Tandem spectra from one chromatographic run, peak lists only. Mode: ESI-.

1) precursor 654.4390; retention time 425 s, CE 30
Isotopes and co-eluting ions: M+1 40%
99.9258  146
100.9334  186
101.0549  109
114.9346  125
116.9283  10000
117.9292  249
135.1274  101
206.9191  109
236.9254  244
267.2339  199
294.9676  110
309.3150  125
354.3375  198
355.3192  621
398.3633  605
410.3626  361

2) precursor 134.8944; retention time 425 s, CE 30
134.8662  184
134.8943  10000
134.9216  79

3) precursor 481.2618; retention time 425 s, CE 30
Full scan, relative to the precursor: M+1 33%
98.9391  158
100.9334  10000
101.9336  231
116.9282  112
125.8733  337
127.8700  229
253.2171  190
355.3193  133
413.2797  138
435.2565  121

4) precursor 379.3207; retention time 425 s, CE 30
84.9384  544
99.9256  1121
100.9332  1027
116.9283  2294
225.2219  117
238.8340  103
275.1497  742
317.1156  82
317.1567  414
318.1611  80
333.2282  7383
333.3076  1097
334.2305  402
335.1669  468
336.1722  76
343.1365  309
361.1470  468
379.3206  10000

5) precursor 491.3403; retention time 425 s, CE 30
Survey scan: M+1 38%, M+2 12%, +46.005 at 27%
100.9335  180
116.9284  730
434.2617  349
435.2618  4009
436.2627  10000
437.2614  294

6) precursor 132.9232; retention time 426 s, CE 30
100.9334  2212
115.9204  10000
116.9204  311
132.9230  4207

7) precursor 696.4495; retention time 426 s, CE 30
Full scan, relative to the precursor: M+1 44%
99.9259  195
116.9283  10000
117.9285  347
134.8944  115
279.2321  157

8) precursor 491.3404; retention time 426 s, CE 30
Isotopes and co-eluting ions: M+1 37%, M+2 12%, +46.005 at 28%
433.2619  164
434.2641  2008
435.2609  10000
436.2625  315

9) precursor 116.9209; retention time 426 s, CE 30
99.9257  10000

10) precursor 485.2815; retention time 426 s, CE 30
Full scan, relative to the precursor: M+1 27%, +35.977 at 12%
53.9212  411
89.0527  78
100.9331  514
101.9335  243
102.9314  117
120.1392  77
176.8594  78
485.2816  10000

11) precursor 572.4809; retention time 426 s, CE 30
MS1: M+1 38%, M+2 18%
223.1343  5889
225.2225  6803
270.2462  5188
271.2255  7846
272.2296  8009
273.2318  4641
314.2689  4912
315.2736  10000
316.2735  4637
326.2686  6765
327.2729  8114
443.3502  6152
555.4326  9382

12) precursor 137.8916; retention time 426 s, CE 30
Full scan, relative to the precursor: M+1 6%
93.0349  54
137.8914  10000

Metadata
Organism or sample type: Mus musculus
MS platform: Thermo Orbitrap Exploris 120
Sample: extract: 80% methanol-water; dose: 24 mg/kg; material: ileal contents; treatment: sodium fluoride (gavage); time: 8 weeks; strain: C57BL/6J
Title: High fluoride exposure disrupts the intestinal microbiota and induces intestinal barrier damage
